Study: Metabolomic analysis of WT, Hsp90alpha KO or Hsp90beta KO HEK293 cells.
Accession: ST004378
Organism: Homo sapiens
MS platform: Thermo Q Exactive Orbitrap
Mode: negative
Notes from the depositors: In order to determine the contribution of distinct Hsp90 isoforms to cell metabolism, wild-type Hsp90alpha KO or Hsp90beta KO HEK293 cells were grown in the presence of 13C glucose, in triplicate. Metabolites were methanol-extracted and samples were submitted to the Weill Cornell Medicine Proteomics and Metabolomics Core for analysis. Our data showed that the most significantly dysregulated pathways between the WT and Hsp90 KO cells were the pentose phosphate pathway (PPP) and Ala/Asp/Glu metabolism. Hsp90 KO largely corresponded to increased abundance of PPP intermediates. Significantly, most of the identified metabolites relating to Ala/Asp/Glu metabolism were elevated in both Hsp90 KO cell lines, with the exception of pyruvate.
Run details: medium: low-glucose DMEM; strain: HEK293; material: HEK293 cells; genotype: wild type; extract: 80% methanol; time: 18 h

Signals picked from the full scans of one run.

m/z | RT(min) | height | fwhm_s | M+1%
164.127 | 6.51 | 5.7e4 | 15 | -
146.082 | 6.51 | 5.0e4 | 12 | -
252.088 | 6.53 | 9.0e4 | 11 | -
434.214 | 6.53 | 5.1e4 | 18 | -
235.072 | 6.53 | 4.5e4 | 15 | -
213.346 | 6.53 | 4.3e4 | 5 | -
393.134 | 6.55 | 3.2e4 | 16 | -
130.051 | 6.57 | 1.5e5 | 11 | -
119.030 | 6.57 | 5.2e4 | 41 | -
257.089 | 6.57 | 3.2e4 | 13 | -
217.108 | 6.57 | 3.2e4 | 27 | -
201.088 | 6.59 | 1.7e5 | 16 | -
105.664 | 6.61 | 5.9e4 | 8 | -
187.061 | 6.61 | 3.2e4 | 62 | -
346.139 | 6.61 | 3.2e4 | 14 | -
166.034 | 6.61 | 3.2e4 | 16 | -
317.148 | 6.63 | 1.5e5 | 13 | -
169.012 | 6.63 | 7.0e4 | 16 | -
449.190 | 6.63 | 4.9e4 | 15 | -
377.157 | 6.63 | 4.5e4 | 7 | -
146.028 | 6.63 | 3.8e4 | 12 | -
126.936 | 6.63 | 3.1e4 | 6 | -
202.108 | 6.65 | 1.8e5 | 15 | -
130.078 | 6.65 | 1.1e5 | 7 | -
320.088 | 6.65 | 6.0e4 | 12 | -
134.074 | 6.65 | 4.4e4 | 12 | -
170.080 | 6.67 | 2.4e5 | 14 | -
130.080 | 6.67 | 2.3e5 | 6 | -
344.133 | 6.67 | 1.3e5 | 17 | -
130.126 | 6.67 | 1.2e5 | 19 | -
176.039 | 6.67 | 1.1e5 | 29 | -
214.070 | 6.67 | 9.6e4 | 16 | -
359.150 | 6.67 | 9.4e4 | 11 | -
343.172 | 6.67 | 7.8e4 | 11 | -
273.182 | 6.67 | 6.0e4 | 11 | -
135.066 | 6.67 | 4.3e4 | 15 | -
117.075 | 6.67 | 3.4e4 | 50 | -
144.103 | 6.67 | 3.3e4 | 16 | -
270.049 | 6.67 | 3.0e4 | 6 | -
158.119 | 6.69 | 3.6e5 | 15 | 12
283.164 | 6.69 | 3.4e5 | 11 | 13
130.094 | 6.69 | 2.6e5 | 12 | -
188.046 | 6.69 | 1.7e5 | 12 | -
130.047 | 6.69 | 1.2e5 | 11 | -
226.075 | 6.69 | 9.2e4 | 12 | -
415.206 | 6.69 | 8.1e4 | 11 | -
365.167 | 6.69 | 7.2e4 | 11 | -
333.203 | 6.69 | 6.9e4 | 11 | -
229.192 | 6.69 | 5.4e4 | 10 | -
289.080 | 6.69 | 4.9e4 | 40 | -
264.136 | 6.69 | 3.8e4 | 8 | -
163.072 | 6.69 | 3.5e4 | 11 | -
177.030 | 6.69 | 3.4e4 | 12 | -
334.086 | 6.69 | 2.9e4 | 7 | -
271.105 | 6.69 | 2.9e4 | 19 | -
160.061 | 6.71 | 1.6e5 | 11 | -
262.129 | 6.71 | 1.5e5 | 14 | -
131.093 | 6.71 | 1.3e5 | 18 | -
110.976 | 6.71 | 8.2e4 | 13 | -
215.065 | 6.71 | 6.3e4 | 12 | -
441.153 | 6.71 | 6.2e4 | 13 | -
190.043 | 6.71 | 6.0e4 | 11 | -
193.096 | 6.71 | 4.3e4 | 14 | -
135.031 | 6.71 | 3.5e4 | 17 | -
154.034 | 6.71 | 3.2e4 | 44 | -
188.093 | 6.71 | 3.1e4 | 21 | -
105.665 | 6.71 | 2.9e4 | 7 | -
184.098 | 6.73 | 1.4e5 | 12 | -
189.034 | 6.73 | 1.1e5 | 11 | -
183.044 | 6.73 | 7.7e4 | 11 | -
202.072 | 6.73 | 6.5e4 | 11 | -
218.140 | 6.73 | 6.4e4 | 18 | -
134.036 | 6.73 | 3.6e4 | 18 | -
119.031 | 6.73 | 3.4e4 | 16 | -
167.066 | 6.73 | 3.0e4 | 7 | -
104.035 | 6.73 | 2.9e4 | 16 | -
130.097 | 6.75 | 8.4e4 | 16 | -
354.102 | 6.75 | 7.7e4 | 21 | -
285.089 | 6.75 | 6.4e4 | 10 | -
173.093 | 6.75 | 4.3e4 | 10 | -
264.032 | 6.75 | 3.2e4 | 16 | -
214.016 | 6.77 | 2.5e5 | 13 | -
189.971 | 6.77 | 7.1e4 | 11 | -
153.994 | 6.77 | 6.8e4 | 13 | -
130.042 | 6.77 | 5.7e4 | 16 | -
225.098 | 6.77 | 3.7e4 | 7 | -
148.040 | 6.77 | 3.0e4 | 8 | -
247.166 | 6.79 | 8.6e4 | 12 | -
290.002 | 6.79 | 6.9e4 | 11 | -
296.018 | 6.79 | 6.7e4 | 10 | -
235.997 | 6.79 | 5.6e4 | 8 | -
180.034 | 6.79 | 5.6e4 | 15 | -
215.994 | 6.79 | 4.5e4 | 28 | -
156.965 | 6.79 | 3.5e4 | 6 | -
142.754 | 6.79 | 3.3e4 | 12 | -
274.024 | 6.82 | 3.5e4 | 10 | -
126.936 | 6.82 | 3.3e4 | 5 | -
373.105 | 6.84 | 4.0e4 | 10 | -
140.024 | 6.84 | 3.7e4 | 19 | -
207.077 | 6.86 | 7.6e4 | 15 | -
